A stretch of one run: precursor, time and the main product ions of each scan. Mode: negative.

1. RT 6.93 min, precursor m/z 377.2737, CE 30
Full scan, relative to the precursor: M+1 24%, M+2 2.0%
52.856 100
73.167 80
105.180 90
125.992 94
145.735 97
356.709 90

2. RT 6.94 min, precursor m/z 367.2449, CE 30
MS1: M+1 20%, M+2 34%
203.072 21
231.067 79
255.234 11
269.119 22
270.127 36
283.098 39
298.122 100
339.197 28
349.170 19
352.169 16

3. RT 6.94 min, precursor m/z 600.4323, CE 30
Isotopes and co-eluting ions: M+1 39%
79.957 1
80.965 2
294.245 2
348.222 1
397.200 1
511.172 1
518.457 1
554.515 1
600.432 100

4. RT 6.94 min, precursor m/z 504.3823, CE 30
55.932 6
56.044 4
79.958 1
96.960 20
220.262 1
248.722 1
274.031 1
459.328 2
504.382 100

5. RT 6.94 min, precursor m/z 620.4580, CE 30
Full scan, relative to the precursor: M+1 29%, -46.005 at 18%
68.941 3
73.029 1
255.234 1
350.238 5
351.241 1
408.245 1
484.665 1
512.169 2
575.189 6
620.461 100

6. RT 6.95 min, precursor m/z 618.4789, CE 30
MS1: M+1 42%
96.961 2
285.245 1
348.222 1
349.226 2
350.237 3
351.243 1
352.235 1
391.238 1
392.242 1
618.474 100

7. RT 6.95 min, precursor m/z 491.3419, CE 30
175.116 1
235.102 4
433.264 100
434.266 13

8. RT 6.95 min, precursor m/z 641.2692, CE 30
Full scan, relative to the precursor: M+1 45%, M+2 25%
96.960 16
116.929 100
117.929 6
463.275 43
464.277 7
470.215 7
471.215 5
505.322 45
506.323 5
508.324 5

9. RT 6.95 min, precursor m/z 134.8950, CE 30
134.048 1
134.866 4
134.895 100
134.916 1
134.922 1
134.940 1

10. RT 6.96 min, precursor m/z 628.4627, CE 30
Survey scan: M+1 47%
96.960 30
381.208 4
407.191 7
409.205 9
425.201 6
461.099 71
493.261 4
575.183 7
582.549 10
583.300 100

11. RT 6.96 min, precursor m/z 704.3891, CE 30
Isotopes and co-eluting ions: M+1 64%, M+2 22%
80.965 29
116.929 100
253.218 47
308.259 27
350.238 38
378.175 46
586.401 38
602.448 36
604.406 62
704.390 27

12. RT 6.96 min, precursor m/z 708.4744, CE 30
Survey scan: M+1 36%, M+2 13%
96.960 1
152.996 1
241.218 6
242.222 1
255.234 3
256.237 1
279.234 1
708.475 100

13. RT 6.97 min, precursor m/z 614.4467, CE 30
273.079 14
281.248 20
283.264 25
350.238 47
381.206 37
382.211 41
396.194 22
409.203 76
410.206 100
478.268 18

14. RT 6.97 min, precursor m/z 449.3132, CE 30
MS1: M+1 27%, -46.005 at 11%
113.908 43
173.189 43
271.035 100
305.721 46
391.216 54
405.378 72

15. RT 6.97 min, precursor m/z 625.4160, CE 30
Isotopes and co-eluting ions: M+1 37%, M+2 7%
381.171 2
420.229 1
490.261 1
517.297 22
518.301 4
625.417 100

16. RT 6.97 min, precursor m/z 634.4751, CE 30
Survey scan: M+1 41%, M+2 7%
350.237 1
503.056 1
634.473 100

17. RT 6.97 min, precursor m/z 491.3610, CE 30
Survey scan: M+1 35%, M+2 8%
235.102 3
433.264 100
434.266 13
445.355 1

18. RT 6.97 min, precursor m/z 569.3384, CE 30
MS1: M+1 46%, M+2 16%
283.265 3
284.269 1
391.235 100
392.238 12
409.247 1
505.323 3
523.332 4

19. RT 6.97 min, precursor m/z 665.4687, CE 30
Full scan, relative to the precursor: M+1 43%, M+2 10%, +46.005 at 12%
73.943 5
74.054 1
96.961 1
201.115 1
227.202 1
241.220 1
255.232 1
333.283 1
391.235 1
665.470 100

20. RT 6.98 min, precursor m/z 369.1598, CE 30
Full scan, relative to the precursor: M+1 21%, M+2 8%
64.990 3
118.993 6
168.990 17
204.757 3
306.362 4
323.153 13
323.333 100
324.337 7
326.152 7
367.322 4

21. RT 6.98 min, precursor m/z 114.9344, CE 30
97.932 2
114.934 100

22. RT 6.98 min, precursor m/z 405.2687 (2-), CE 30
96.960 1
253.634 1
321.078 3
321.126 2
336.149 15
337.145 2
390.141 1
390.198 2
405.270 100
713.587 1

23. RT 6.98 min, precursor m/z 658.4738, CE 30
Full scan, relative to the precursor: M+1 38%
110.985 1
116.929 1
253.217 1
271.061 1
281.213 2
376.255 1
394.265 1
407.191 1
422.261 1
658.474 100

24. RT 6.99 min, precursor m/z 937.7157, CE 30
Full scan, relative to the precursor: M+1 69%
100.934 14
116.929 100
255.233 14
279.234 39
281.250 12
286.724 11
495.292 10
541.210 18
625.249 11
627.265 11

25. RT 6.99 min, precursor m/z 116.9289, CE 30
99.926 2
116.929 100

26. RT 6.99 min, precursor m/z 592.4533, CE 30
80.965 1
257.213 5
258.217 2
333.212 1
334.216 1
350.238 1
351.241 1
592.450 100

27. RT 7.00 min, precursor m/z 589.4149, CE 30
80.965 11
237.188 7
255.197 100
255.231 4
256.201 6
257.213 12
294.244 12
295.247 3
333.211 17
350.237 8

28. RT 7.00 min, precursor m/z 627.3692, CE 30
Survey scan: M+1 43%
407.187 3
409.203 4
423.181 3
490.263 3
491.247 3
517.298 2
518.301 12
519.304 6
609.362 3
627.375 100

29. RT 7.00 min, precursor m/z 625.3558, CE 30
381.171 10
420.232 3
517.297 100
518.301 16

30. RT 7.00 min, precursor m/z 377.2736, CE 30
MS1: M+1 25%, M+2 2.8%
50.007 84
58.993 80
59.077 79
81.041 79
111.883 91
145.967 88
147.996 88
157.879 83
303.071 85
304.803 100

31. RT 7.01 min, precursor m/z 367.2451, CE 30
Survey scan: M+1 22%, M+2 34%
231.067 86
250.787 29
283.098 34
298.122 100

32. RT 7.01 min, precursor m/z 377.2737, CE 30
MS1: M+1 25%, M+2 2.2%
228.060 1
267.068 2
267.104 2
267.185 2
281.119 7
283.264 3
295.098 100
296.101 7
310.122 95
311.126 8

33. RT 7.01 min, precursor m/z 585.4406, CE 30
61.989 3
64.939 5
65.050 4
78.959 1
79.957 3
80.965 2
159.085 7
305.176 2
567.289 1
585.439 100

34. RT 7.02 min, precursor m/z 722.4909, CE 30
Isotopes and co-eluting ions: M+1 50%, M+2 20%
116.929 1
152.996 1
241.218 3
242.221 1
255.234 3
256.236 1
269.250 1
277.218 1
279.234 5
722.490 100

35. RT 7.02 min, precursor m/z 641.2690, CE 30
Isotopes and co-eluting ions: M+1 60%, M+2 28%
96.961 6
116.929 100
117.929 5
463.275 41
464.276 6
470.217 5
471.212 5
505.323 33
506.323 7
508.322 4

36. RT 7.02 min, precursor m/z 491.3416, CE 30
175.116 1
433.264 100
434.266 14
445.356 1

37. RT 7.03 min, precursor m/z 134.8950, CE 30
134.868 4
134.895 100
134.916 1
134.922 1
134.939 1

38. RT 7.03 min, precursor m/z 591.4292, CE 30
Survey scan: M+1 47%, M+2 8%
80.965 6
96.960 5
211.207 1
257.213 100
258.216 6
333.211 32
334.215 3
337.170 4

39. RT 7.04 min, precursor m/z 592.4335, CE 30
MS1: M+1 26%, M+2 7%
78.986 1
80.965 8
96.960 7
211.207 2
257.213 100
258.216 42
333.211 29
334.215 17
335.211 2
337.169 3

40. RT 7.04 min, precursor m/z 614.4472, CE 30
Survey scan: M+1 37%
80.965 3
281.250 1
283.263 2
294.244 4
381.209 4
382.211 4
409.203 8
410.207 11
478.269 1
614.454 100

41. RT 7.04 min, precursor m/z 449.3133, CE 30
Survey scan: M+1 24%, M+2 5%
159.865 33
186.235 33
217.901 41
225.009 100
227.007 87
271.031 78
391.223 76
406.715 37

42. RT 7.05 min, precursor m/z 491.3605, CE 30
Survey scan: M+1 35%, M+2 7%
175.117 1
433.264 100
434.266 15

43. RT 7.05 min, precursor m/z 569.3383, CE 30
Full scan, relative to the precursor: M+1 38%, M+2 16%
283.265 2
391.235 100
392.237 11
445.442 2
489.432 5
505.322 3
523.332 5
524.334 1

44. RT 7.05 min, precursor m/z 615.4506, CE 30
80.965 10
283.265 14
308.260 6
350.238 16
382.212 3
396.195 7
409.202 5
410.206 9
411.210 4
615.456 100

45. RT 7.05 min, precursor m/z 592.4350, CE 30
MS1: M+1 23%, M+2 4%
80.965 7
96.960 7
211.207 2
257.213 100
258.216 43
259.219 2
333.211 28
334.215 16
335.210 2
337.170 3

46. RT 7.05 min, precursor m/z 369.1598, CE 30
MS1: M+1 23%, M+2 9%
81.954 7
129.116 7
164.795 6
168.990 19
213.761 8
277.022 6
323.156 8
323.333 100

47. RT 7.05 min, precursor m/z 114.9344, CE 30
97.932 2
114.934 100

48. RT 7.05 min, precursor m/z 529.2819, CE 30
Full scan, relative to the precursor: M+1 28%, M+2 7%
242.838 17
391.236 43
392.239 63
393.241 48
394.207 32
511.169 100
512.175 16

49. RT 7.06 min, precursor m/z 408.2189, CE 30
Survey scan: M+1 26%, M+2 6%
245.083 2
272.094 19
273.077 22
284.142 7
311.156 10
312.137 7
339.151 6
340.132 4
391.236 12
408.220 100

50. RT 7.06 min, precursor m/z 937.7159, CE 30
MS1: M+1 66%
116.929 100
117.929 10
253.219 10
279.233 48
280.238 15
281.250 14
526.185 11
541.214 17
749.462 12
873.496 11

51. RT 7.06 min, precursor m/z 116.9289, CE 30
99.926 2
116.929 100

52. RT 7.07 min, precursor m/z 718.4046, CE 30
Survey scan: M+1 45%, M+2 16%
80.965 22
116.929 100
253.218 24
308.261 22
350.238 33
392.191 43
600.417 34
616.464 34
618.422 53
718.402 23

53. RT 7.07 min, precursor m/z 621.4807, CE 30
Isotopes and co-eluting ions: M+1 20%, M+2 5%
68.944 3
69.055 4
350.237 2
351.240 4
352.237 8
353.238 3
394.250 2
395.250 1
575.185 4
621.482 100

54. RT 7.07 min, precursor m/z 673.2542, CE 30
78.959 28
116.929 21
152.996 64
255.234 100
256.237 24
280.237 12
281.249 76
526.186 20
541.214 14
638.356 14

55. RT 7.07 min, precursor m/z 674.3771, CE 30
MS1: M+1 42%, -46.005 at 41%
78.959 37
80.965 33
110.986 39
116.929 76
152.996 61
255.234 100
281.249 74
366.175 28
572.440 25
638.357 42

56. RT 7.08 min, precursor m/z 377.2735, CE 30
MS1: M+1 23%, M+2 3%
77.873 88
239.954 100
246.095 90
289.870 85

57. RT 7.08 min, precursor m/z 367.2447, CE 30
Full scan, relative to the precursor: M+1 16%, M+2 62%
72.051 19
141.132 21
231.067 70
270.126 28
282.694 20
283.101 28
298.120 100
339.200 23

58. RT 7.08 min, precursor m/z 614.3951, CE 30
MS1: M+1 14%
273.077 6
283.264 7
381.208 18
382.211 12
396.196 4
409.203 40
410.206 30
477.269 4
478.268 4
614.387 100

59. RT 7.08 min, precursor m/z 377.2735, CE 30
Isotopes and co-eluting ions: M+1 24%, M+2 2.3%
89.954 3
160.185 3
227.224 3
281.120 12
295.098 98
296.101 11
310.122 100
310.158 2
311.126 9

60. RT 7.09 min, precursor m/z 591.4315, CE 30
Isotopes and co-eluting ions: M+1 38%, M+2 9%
211.207 4
212.211 2
257.213 100
258.216 66
259.219 14
333.211 9
334.215 11
335.210 7

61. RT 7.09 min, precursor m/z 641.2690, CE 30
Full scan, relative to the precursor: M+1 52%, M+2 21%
116.929 100
117.929 5
374.238 9
463.275 37
464.276 4
470.216 4
471.214 3
505.322 28
506.325 4
508.324 4

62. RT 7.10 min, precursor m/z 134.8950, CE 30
134.868 4
134.895 100
134.916 1
134.922 1
134.939 1

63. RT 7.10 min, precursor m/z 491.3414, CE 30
331.269 1
433.264 100
434.266 14
445.358 1

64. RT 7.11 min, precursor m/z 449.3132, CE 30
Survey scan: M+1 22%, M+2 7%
56.989 22
134.002 26
271.032 34
391.218 100

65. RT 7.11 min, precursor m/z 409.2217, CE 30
272.094 26
273.077 100
274.081 8
284.142 21
311.127 7
311.154 8
312.136 32
340.132 22
391.236 58
392.239 8

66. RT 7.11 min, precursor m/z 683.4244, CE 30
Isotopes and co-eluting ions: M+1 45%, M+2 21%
255.234 4
267.235 4
337.349 6
382.371 4
383.354 13
384.358 3
426.396 11
438.397 7
505.322 100
506.324 15

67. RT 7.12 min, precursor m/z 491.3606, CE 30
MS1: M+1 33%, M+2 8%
433.264 100
434.265 12
445.355 2

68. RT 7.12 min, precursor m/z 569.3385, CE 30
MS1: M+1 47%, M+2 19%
283.265 2
391.235 100
392.238 12
505.322 2
523.332 5

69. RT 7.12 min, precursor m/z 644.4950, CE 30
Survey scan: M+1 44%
96.960 6
116.929 1
376.254 1
407.188 1
425.200 1
511.169 2
512.170 4
513.165 2
627.521 4
644.494 100

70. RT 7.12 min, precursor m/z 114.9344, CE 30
97.931 2
114.934 100

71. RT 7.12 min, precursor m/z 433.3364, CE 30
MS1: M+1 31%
96.961 3
415.185 1
433.337 100

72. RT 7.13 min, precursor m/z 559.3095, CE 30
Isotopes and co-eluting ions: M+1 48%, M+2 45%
123.121 7
225.187 100
227.203 16
239.201 17
283.266 7
333.212 29
391.235 25
559.307 14

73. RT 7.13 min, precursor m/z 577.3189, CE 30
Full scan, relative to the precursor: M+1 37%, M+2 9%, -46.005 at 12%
243.196 3
253.219 4
271.062 12
381.205 6
407.188 14
425.199 5
441.195 8
480.257 3
508.247 5
577.320 100

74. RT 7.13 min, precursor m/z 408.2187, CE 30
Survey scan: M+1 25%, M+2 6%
272.094 23
273.076 10
284.144 2
311.155 12
312.137 4
339.150 5
340.132 2
381.209 2
391.236 7
408.219 100

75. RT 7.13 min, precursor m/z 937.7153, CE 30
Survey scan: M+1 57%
99.927 9
100.934 9
116.929 100
117.929 8
253.218 10
279.234 21
495.292 8
526.187 15
541.213 15
867.520 9

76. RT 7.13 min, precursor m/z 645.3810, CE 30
96.960 40
381.209 3
407.189 6
425.198 4
509.253 2
513.168 9
576.310 2
627.522 32
628.526 3
645.378 100

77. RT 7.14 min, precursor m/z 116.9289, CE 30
99.926 2
116.929 100

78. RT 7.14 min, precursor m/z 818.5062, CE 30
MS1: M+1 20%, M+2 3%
90.947 5
164.987 2
225.008 10
226.011 3
227.004 7
539.278 3
560.263 2
561.263 4
562.263 2
818.505 100

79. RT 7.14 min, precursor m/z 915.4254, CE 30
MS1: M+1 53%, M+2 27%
100.934 16
116.929 100
164.896 14
225.008 10
248.917 13
255.234 12
277.218 10
287.905 18
355.159 13
815.444 22

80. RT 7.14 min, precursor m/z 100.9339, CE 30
68.033 1
73.030 2
100.934 100

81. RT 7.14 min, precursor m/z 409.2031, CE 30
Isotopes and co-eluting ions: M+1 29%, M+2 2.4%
272.094 9
273.076 22
274.082 2
284.142 4
311.158 5
312.135 8
340.131 6
391.236 14
392.233 1
409.204 100

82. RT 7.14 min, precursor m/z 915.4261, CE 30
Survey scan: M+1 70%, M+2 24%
100.934 16
116.929 100
117.929 14
164.896 14
225.008 12
248.918 10
255.234 12
287.905 16
355.158 10
816.445 17

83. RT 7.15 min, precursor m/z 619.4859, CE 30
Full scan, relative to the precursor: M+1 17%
350.238 100
351.242 33
352.238 11
364.252 9
392.248 26
511.170 13

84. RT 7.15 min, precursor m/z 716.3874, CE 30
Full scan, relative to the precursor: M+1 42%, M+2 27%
116.929 78
255.233 25
281.249 55
294.244 25
390.175 100
598.384 25
614.448 85
615.452 15
616.406 31
680.365 25

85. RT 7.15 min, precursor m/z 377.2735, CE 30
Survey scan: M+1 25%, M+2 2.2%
88.681 100
139.971 87
252.506 86

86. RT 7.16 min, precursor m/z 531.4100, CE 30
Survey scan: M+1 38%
59.047 4
96.961 2
200.860 2
244.831 16
245.831 2
259.818 7
260.825 5
261.828 1
495.099 1
531.410 100

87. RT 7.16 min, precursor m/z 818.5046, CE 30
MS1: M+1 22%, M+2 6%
90.947 5
164.987 2
225.008 10
226.011 4
227.005 7
539.277 3
560.264 2
561.262 5
562.263 2
818.505 100

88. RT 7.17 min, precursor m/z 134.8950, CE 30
134.868 3
134.895 100
134.917 1
134.922 1
134.940 1

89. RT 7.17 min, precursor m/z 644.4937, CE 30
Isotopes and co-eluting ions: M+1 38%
96.960 6
116.929 1
317.217 4
376.254 1
511.172 1
512.168 3
584.435 3
585.440 1
627.521 2
644.493 100

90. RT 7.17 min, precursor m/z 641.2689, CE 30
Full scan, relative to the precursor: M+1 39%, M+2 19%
79.958 5
116.929 100
117.929 5
374.239 12
376.254 6
463.275 27
464.276 3
470.212 3
505.324 22
508.324 4

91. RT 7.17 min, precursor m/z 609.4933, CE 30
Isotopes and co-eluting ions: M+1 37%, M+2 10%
116.929 2
277.218 100
278.222 8
409.204 1

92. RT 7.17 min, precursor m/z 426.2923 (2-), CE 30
96.961 1
382.210 1
383.147 1
426.292 100

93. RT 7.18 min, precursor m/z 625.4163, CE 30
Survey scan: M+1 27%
96.960 4
116.929 1
137.025 3
505.395 46
506.397 5
517.298 9
545.459 34
546.461 5
567.245 1
625.418 100

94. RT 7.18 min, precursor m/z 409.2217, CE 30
272.094 44
273.076 100
274.081 6
284.143 23
311.159 18
312.135 33
339.152 7
340.131 23
391.235 52
392.237 5

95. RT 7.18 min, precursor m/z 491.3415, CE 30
175.117 1
433.264 100
434.267 13
445.351 1

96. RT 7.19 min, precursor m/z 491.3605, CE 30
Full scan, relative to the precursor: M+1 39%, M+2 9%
175.117 1
433.264 100
434.266 13

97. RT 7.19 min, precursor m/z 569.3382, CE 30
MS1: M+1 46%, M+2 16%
283.264 1
391.235 100
392.237 13
409.247 1
505.322 3
523.333 4

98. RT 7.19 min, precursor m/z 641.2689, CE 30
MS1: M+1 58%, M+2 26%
80.965 3
116.929 100
117.929 18
376.253 9
425.201 3
463.275 26
464.274 10
505.323 21
506.324 12
511.168 32

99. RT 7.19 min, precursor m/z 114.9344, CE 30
97.932 2
114.934 100

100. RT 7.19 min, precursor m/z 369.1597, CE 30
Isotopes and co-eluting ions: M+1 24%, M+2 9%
83.051 11
168.990 18
286.243 8
323.333 100

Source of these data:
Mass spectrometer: Thermo Orbitrap Exploris 120
Study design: Psychrophilic and thermophilic bacterial isolates from raw cow milk were re-inoculated into sterilized milk to profile their metabolites. The study asks how the two groups differ in metabolic signatures relevant to milk spoilage and safety. Each isolate has one run per ion mode.
Sample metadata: material: sterilized milk culture; treatment: thermophilic isolate inoculated, 55 C for 48 hours; group: thermophile; strain: isolate CR2; method: negative ion mode
Dataset: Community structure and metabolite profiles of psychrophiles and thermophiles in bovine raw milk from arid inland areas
